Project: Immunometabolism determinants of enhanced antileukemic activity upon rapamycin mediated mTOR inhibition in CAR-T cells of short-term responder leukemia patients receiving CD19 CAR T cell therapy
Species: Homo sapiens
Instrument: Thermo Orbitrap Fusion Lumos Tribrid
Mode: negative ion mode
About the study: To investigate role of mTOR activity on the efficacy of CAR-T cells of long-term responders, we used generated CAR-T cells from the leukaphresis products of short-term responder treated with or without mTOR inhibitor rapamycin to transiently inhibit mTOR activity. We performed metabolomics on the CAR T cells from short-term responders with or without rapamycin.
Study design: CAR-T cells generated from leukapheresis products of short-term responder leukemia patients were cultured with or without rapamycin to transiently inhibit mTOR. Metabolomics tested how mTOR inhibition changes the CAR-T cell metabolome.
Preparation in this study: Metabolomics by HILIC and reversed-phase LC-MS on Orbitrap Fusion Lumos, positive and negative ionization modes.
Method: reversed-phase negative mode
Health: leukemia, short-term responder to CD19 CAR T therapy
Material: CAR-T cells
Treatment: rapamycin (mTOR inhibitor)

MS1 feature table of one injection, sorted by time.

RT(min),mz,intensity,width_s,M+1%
2.21,212.9373,8.5e4,7,-
2.21,479.9870,8.5e4,4,33
2.21,307.9096,8.1e4,8,-
2.21,272.9407,7.7e4,7,-
2.21,177.8449,7.6e4,37,-
2.21,516.9764,7.6e4,4,-
2.21,370.0082,7.0e4,6,31
2.21,506.9478,6.8e4,5,40
2.21,235.0375,6.7e4,6,-
2.22,462.0238,4.8e5,6,22
2.22,102.0276,3.5e5,6,-
2.22,327.0056,2.7e5,6,12
2.22,409.1121,2.4e5,5,12
2.22,294.0125,2.3e5,6,-
2.22,415.9670,2.0e5,6,-
2.22,615.0052,1.0e5,4,50
2.22,323.0370,9.8e4,7,-
2.22,298.0119,7.8e4,6,-
2.22,421.0680,7.7e4,4,-
2.22,280.8798,6.8e4,6,-
2.22,322.9935,6.8e4,6,-
2.23,264.0719,2.1e5,6,-
2.23,295.0016,1.5e5,6,-
2.23,412.9355,9.7e4,7,-
2.23,262.9853,9.4e4,9,-
2.23,189.0194,8.0e4,8,-
2.23,202.9779,7.1e4,7,-
2.23,240.9939,7.1e4,7,-
2.24,119.0322,1.7e5,6,-
2.24,302.0520,1.4e5,8,-
2.24,305.9207,1.3e5,10,-
2.24,291.9827,6.8e4,4,-
2.25,117.0193,5.3e5,6,12
2.25,121.0500,3.5e5,6,-
2.25,320.0625,3.0e5,7,18
2.25,261.0530,1.0e5,4,-
2.25,342.0445,8.0e4,7,-
2.26,288.9568,6.6e4,10,-
2.26,277.8610,6.5e4,4,-
2.27,257.8193,6.0e5,19,-
2.27,225.0171,6.5e4,5,-
2.29,341.1328,3.0e5,6,13
2.29,164.8362,1.0e5,108,-
2.30,221.8425,1.4e5,89,-
2.32,261.8509,2.2e5,64,-
2.32,203.8444,9.0e4,49,-
2.34,227.8945,2.9e5,78,-
2.34,125.8732,3.5e5,65,-
2.34,164.9571,2.1e5,106,-
2.34,163.8470,1.3e5,47,-
2.34,119.9075,1.2e5,47,-
2.34,342.8250,9.3e4,50,-
2.34,162.8935,8.6e4,374,-
2.35,199.8991,8.2e4,80,-
2.37,241.8921,2.6e5,66,-
2.37,219.8455,2.1e5,89,-
2.37,188.9077,1.6e5,174,-
2.37,161.8500,1.2e5,47,-
2.37,154.9283,8.7e4,52,-
2.38,267.8479,1.0e5,100,-
2.38,174.8872,7.3e4,41,-
2.39,265.8509,1.5e5,121,-
2.40,144.9235,2.5e5,97,-
2.40,129.9364,1.3e5,86,-
2.40,170.8710,1.1e5,172,-
2.40,101.9411,1.0e5,151,-
2.40,137.8991,7.5e4,63,-
2.40,126.8810,7.0e4,172,-
2.40,213.8732,6.5e4,47,-
2.41,100.9337,2.0e5,72,-
2.41,284.0255,1.2e5,5,-
2.41,276.0175,1.2e5,5,-
2.42,163.8975,1.4e5,54,-
2.42,275.0098,1.2e5,5,-
2.42,773.1977,7.8e4,7,31
2.43,219.8626,1.1e5,59,-
2.43,665.1839,7.7e4,10,26
2.43,122.8942,6.5e4,35,-
2.43,115.9208,2.9e5,82,-
2.43,157.8631,2.3e5,51,-
2.43,135.9021,2.2e5,68,-
2.43,127.8703,2.1e5,68,-
2.43,159.8602,1.4e5,40,-
2.43,132.9235,1.1e5,76,-
2.43,164.9274,1.0e5,173,-
2.43,184.9160,7.2e4,69,-
2.44,187.8737,7.5e4,49,-
2.45,209.9268,9.5e4,175,-
2.46,146.9235,1.1e5,170,-
2.46,136.9098,8.4e4,172,-
2.47,197.9025,2.2e5,82,-
2.47,309.8797,6.7e4,57,-
2.48,420.8415,1.4e5,159,-
2.48,309.8567,6.9e4,74,-
2.49,352.8537,3.6e5,119,-
2.49,233.9309,2.4e5,174,-
2.49,192.9289,1.6e5,172,-
2.49,180.8998,1.5e5,171,-
2.49,303.9137,1.2e5,171,-
2.49,275.8797,1.0e5,166,-
2.49,204.9023,7.6e4,155,-
2.50,173.9262,1.7e5,96,-
2.50,205.9358,7.6e4,171,-
2.51,229.8743,1.5e5,168,-
2.51,241.8828,7.7e4,64,-
2.52,236.9290,1.7e5,172,-
2.53,118.9268,1.2e5,4,-
2.53,194.9245,6.5e4,170,-
2.62,284.0255,1.6e5,6,-
2.62,276.0175,1.5e5,6,-
2.63,275.0098,1.1e5,6,-
2.66,321.0495,6.6e4,9,-
2.69,145.9309,7.2e5,9,-
2.70,190.8885,7.0e4,414,-
2.76,218.0670,7.3e4,6,-
2.77,237.9305,6.8e4,172,-
2.80,145.9309,7.3e5,33,-
2.80,161.0456,1.4e5,7,-
2.81,239.9030,3.0e5,172,-
2.82,118.9269,1.0e5,6,14
2.88,371.9009,1.1e5,170,11
2.90,292.1403,1.3e5,30,16
2.92,118.9269,8.6e4,28,-
2.94,285.9085,1.9e5,173,-
2.98,307.8562,1.4e5,171,-
3.07,281.9499,1.1e5,6,-
3.07,235.9441,1.0e5,7,-
3.10,267.0734,2.8e5,7,12
3.12,130.0874,1.2e5,29,-
3.21,102.9488,9.3e4,176,-
3.22,146.9387,4.3e5,178,2
3.22,365.8848,6.6e4,171,-
3.35,118.9268,7.3e4,3,-
3.37,315.8640,1.1e5,172,11
3.55,257.9136,1.3e5,172,-
3.78,129.0194,7.1e4,12,-
4.06,145.9309,5.4e5,6,-
4.17,145.9309,5.4e5,10,-
4.42,145.9309,5.1e5,10,-
4.52,117.9287,1.8e5,6,-
4.61,145.9309,5.1e5,16,-
4.62,258.9157,9.7e4,172,-
4.63,256.9552,6.9e4,114,-
4.73,209.0604,7.8e4,11,-
4.74,334.9114,7.5e4,150,-
4.84,248.9188,1.5e5,146,-
4.85,145.9309,5.0e5,5,-
4.96,145.9309,5.1e5,7,-
4.96,242.9435,1.1e5,169,-
5.06,172.8680,6.5e4,172,-
5.17,292.9450,7.0e4,16,-
5.18,359.9800,7.3e4,20,-
5.19,300.9767,1.3e5,18,-
5.20,378.9926,9.0e4,19,-
5.21,290.9479,1.1e5,17,11
5.22,356.0031,1.4e5,16,-
5.23,281.0439,6.8e4,13,-
5.24,311.0053,6.5e5,16,12
5.24,317.0181,1.2e5,13,-
5.24,544.0674,9.6e4,13,-
5.24,393.0847,8.4e4,8,23
5.24,384.0690,6.9e4,10,-
5.25,291.0187,1.7e5,14,12
5.25,355.1155,1.4e5,8,22
5.25,664.1446,1.3e5,9,36
5.25,247.9976,1.3e5,12,12
5.25,415.1102,1.3e5,9,-
5.25,401.1212,7.1e4,9,-
5.25,254.0077,6.9e4,7,-
5.25,437.0950,6.8e4,8,-
5.25,482.0456,6.5e4,9,37
5.26,439.0903,6.1e5,8,23
5.26,476.0799,6.0e5,10,22
5.26,295.0330,4.3e5,13,-
5.26,123.9464,2.4e5,12,-
5.26,421.0536,2.4e5,9,17
5.26,567.2031,2.1e5,7,26
5.26,447.1267,2.0e5,9,22
5.26,499.0692,1.8e5,10,24
5.26,148.0485,1.7e5,9,7
5.26,586.1282,1.5e5,8,-
5.26,507.0774,1.4e5,9,-
5.26,103.9203,1.3e5,12,-
5.26,420.0463,1.3e5,12,-
5.26,715.2317,1.2e5,6,-
5.26,181.0701,1.2e5,9,-
5.26,352.0086,1.1e5,10,20
5.26,141.9126,1.1e5,13,-
5.26,164.0718,9.7e4,9,-
5.26,318.0174,9.4e4,14,-
5.26,619.1453,9.0e4,8,32
5.26,506.1612,8.3e4,7,30
5.26,687.2805,8.3e4,6,35
5.26,428.0795,6.7e4,11,-
5.26,595.1545,6.4e4,8,-
5.27,353.1395,4.2e5,9,17
5.27,386.0845,3.5e5,8,18
5.27,559.1669,1.7e5,7,34
5.27,369.0373,8.7e4,14,-
5.27,714.2381,8.3e4,6,-
5.27,627.1549,7.5e4,8,33
5.27,251.9920,6.5e4,8,-
5.28,399.1324,1.0e5,9,28
5.29,301.0501,1.9e5,13,-
5.29,279.0553,1.6e5,13,-
5.29,223.0338,1.5e5,13,11
5.29,421.1273,1.3e5,9,18
5.29,363.0205,9.3e4,15,-
5.29,308.9848,7.1e4,16,21
5.29,309.9977,4.3e5,16,-
5.29,266.0076,1.8e5,12,-
5.29,498.0620,1.3e5,12,-
5.29,368.9957,1.2e5,15,-
5.29,387.0008,1.1e5,17,-
5.29,618.1390,1.0e5,8,-
5.29,435.0784,7.1e4,9,-
5.30,313.0061,8.8e4,17,-
5.38,407.0944,1.1e5,14,-
5.42,135.9021,7.5e4,229,-
5.42,265.8509,7.4e4,227,-
5.47,215.8685,2.8e5,225,-
5.47,221.8425,6.6e4,227,-
5.48,207.8368,2.9e5,112,-
5.48,125.8732,8.6e4,118,-
5.49,197.9026,7.3e4,228,-
5.55,217.8656,1.7e5,226,-
5.55,192.9289,9.4e4,229,-
5.59,199.8050,9.1e4,104,-
5.60,205.8398,3.2e5,115,-
5.60,227.8945,9.6e4,228,-
5.63,229.8743,8.6e4,228,-
5.65,195.8111,1.6e5,103,-
5.66,197.8081,2.0e5,103,-
5.70,420.8415,6.8e4,188,-
5.72,146.9235,6.5e4,230,-
5.73,209.8338,1.1e5,109,-
5.74,145.9309,4.6e5,15,-
5.74,225.8974,2.9e5,228,4
5.78,371.9009,8.4e4,226,-
5.79,239.9030,2.3e5,229,-
5.82,352.8537,1.5e5,227,-
5.83,307.8562,1.0e5,228,-
5.86,209.9268,6.8e4,229,-
5.89,145.9309,4.4e5,7,4
5.89,257.9136,1.1e5,228,-
5.95,145.9309,4.3e5,19,-
5.97,285.9085,1.5e5,229,-
6.09,327.1281,9.2e4,13,18
6.24,145.9309,4.3e5,4,-
6.28,303.9137,7.7e4,228,-
6.31,315.8640,1.0e5,228,-
6.37,145.9309,4.0e5,8,-
6.42,158.9787,2.2e5,77,-
6.61,142.9466,1.0e5,97,-
7.10,142.9466,9.7e4,36,-
7.32,427.0521,9.1e4,32,-
7.38,148.0486,7.0e4,32,-
7.39,385.0865,1.1e5,33,-
7.39,463.1031,8.8e4,33,-
7.39,279.1067,8.1e4,31,-
7.40,395.1153,5.5e5,34,-
7.40,426.0453,1.4e5,32,-
7.41,237.0962,5.5e5,33,-
7.45,238.0996,6.7e4,32,-
7.46,396.1188,9.3e4,33,-
7.46,380.0394,6.7e4,30,34
7.47,200.9653,7.6e4,383,-
8.12,199.9363,1.6e5,230,-
8.18,202.9133,6.6e4,227,-
8.22,266.9238,7.5e4,226,-
8.27,142.9466,1.1e5,52,-
8.36,162.8392,2.8e5,180,-
8.36,196.9412,2.7e5,230,-
8.36,114.9516,1.6e5,230,-
8.36,188.9077,1.4e5,228,-
8.36,170.9416,3.2e5,230,-
8.46,200.9332,1.9e5,230,-
8.46,142.9466,1.1e5,45,-
8.46,154.9743,1.1e5,95,-
8.47,158.9787,2.2e5,131,-
8.50,167.1278,8.0e4,7,-
8.51,124.1220,1.9e5,8,6
8.55,197.9403,2.6e5,229,-
8.57,248.9188,1.9e5,226,-
8.57,172.9373,1.8e5,230,-
8.58,334.9114,1.1e5,225,-
8.64,751.2333,9.3e4,5,63
8.66,994.3132,1.9e5,6,86
8.67,247.9625,8.7e4,48,-
8.71,171.0276,8.6e4,52,-
8.87,232.0286,5.7e5,5,9
8.87,146.9387,4.4e5,190,-
8.87,152.9786,1.3e5,93,-
8.88,180.8998,1.2e5,227,-
8.88,102.9489,9.5e4,230,-
8.88,154.9467,9.0e4,230,-
8.90,326.9034,7.5e4,225,-
8.93,327.1281,1.4e5,4,15
8.95,230.9560,1.9e5,93,-
8.96,158.9787,2.3e5,17,-
8.98,286.0909,8.0e4,4,-
9.02,706.1366,1.5e5,7,28
9.02,172.8680,7.8e4,226,-
9.06,170.8710,1.1e5,228,-
9.06,316.9481,6.4e4,225,-
9.07,145.9309,3.8e5,107,-
9.07,146.9612,7.6e4,232,-
9.07,126.8811,7.5e4,228,-
9.08,206.9727,2.4e5,138,-
9.08,178.9779,1.6e5,230,-
9.08,242.9435,1.2e5,228,-
9.08,256.9552,9.9e4,118,-
9.09,190.9285,7.3e5,231,-
9.09,219.8455,1.1e5,227,-
9.10,248.9605,1.0e5,229,-
9.10,394.8907,6.5e4,224,-
9.11,158.9786,2.3e5,7,-
9.11,258.9158,1.1e5,227,-
9.13,152.1166,2.2e5,5,7
9.14,160.8422,4.0e5,94,-
9.14,162.8392,3.8e5,48,-
9.14,164.8362,1.2e5,93,-
9.15,255.8222,1.8e5,26,-
9.15,257.8192,1.7e5,27,-
9.15,309.0277,9.6e4,3,-
9.15,173.0456,9.4e4,20,-
9.17,219.0457,1.4e5,8,14
9.17,267.0397,1.3e5,8,-
9.17,285.9644,1.2e5,9,-
9.17,455.0455,8.3e4,7,-
9.17,474.0300,6.5e4,7,-
9.18,371.1588,2.7e5,5,10
9.18,565.1367,1.0e5,6,-
9.18,261.0001,7.6e4,7,-
9.19,543.1546,1.9e5,6,-
9.19,248.9747,1.1e5,8,-
9.19,385.0664,8.5e4,5,-
9.19,551.0989,7.6e4,5,-
9.19,260.0034,7.5e4,8,-
9.19,150.8157,6.8e4,4,-
9.19,546.0870,6.7e4,5,-
9.19,742.1295,6.7e4,5,-
9.20,275.9355,7.1e5,6,-
9.20,379.0501,6.7e5,5,-
9.20,363.0784,5.0e5,5,20
9.20,277.9326,4.2e5,6,-
9.20,324.1275,3.4e5,5,-
9.20,172.0494,3.4e5,6,-
9.20,355.0571,3.1e5,5,-
9.20,359.0687,3.0e5,4,-
9.20,392.0372,2.8e5,5,-
9.20,327.1069,2.8e5,5,-
9.20,133.0602,2.3e5,5,-
9.20,315.9065,2.2e5,6,-
9.20,105.0743,1.9e5,5,-
9.20,233.9933,1.8e5,5,10
9.20,561.1176,1.7e5,5,-
9.20,189.0266,1.5e5,6,-
9.20,132.8679,1.4e5,64,-
9.20,271.0296,1.3e5,6,-
9.20,152.0740,1.3e5,5,-
9.20,726.1620,1.2e5,5,36
9.20,215.0412,1.2e5,5,-
9.20,583.1001,1.2e5,6,-
9.20,149.0649,1.2e5,5,-
9.20,570.0660,1.1e5,4,35
9.20,257.0079,1.1e5,8,-
9.20,187.0474,1.1e5,5,-
9.20,203.0825,1.0e5,9,-
9.20,361.0641,1.0e5,4,-
9.20,352.0660,9.1e4,5,-
9.20,340.0924,8.9e4,5,-
9.20,748.1442,8.7e4,5,72
9.20,236.0486,8.7e4,6,-
9.20,394.0341,8.5e4,5,-
9.20,258.0072,8.3e4,8,-
9.20,207.0057,8.1e4,8,-
9.20,249.0476,7.4e4,5,-
9.20,501.1672,6.7e4,4,-
9.20,185.0066,6.5e4,5,-
9.21,552.1025,6.1e5,5,36
9.21,209.0293,5.2e5,6,-
9.21,346.1095,2.7e5,5,-
9.21,354.0652,2.2e5,5,32
9.21,291.0230,1.9e5,6,-
9.21,537.1377,1.8e5,5,-
9.21,211.0264,1.6e5,6,-
9.21,529.1170,1.4e5,4,-
9.21,414.0192,1.4e5,5,25
9.21,269.9700,1.4e5,5,-
9.21,559.1204,1.2e5,5,28
9.21,291.9988,1.2e5,6,-
9.21,381.0506,1.2e5,5,-
9.21,233.0042,1.1e5,6,-
9.21,242.9639,1.0e5,6,-
9.21,562.0575,8.9e4,5,-
9.21,493.1738,8.8e4,4,-
9.21,364.0721,8.4e4,5,-
9.21,235.0034,8.1e4,5,-
9.21,129.0194,7.8e4,14,-
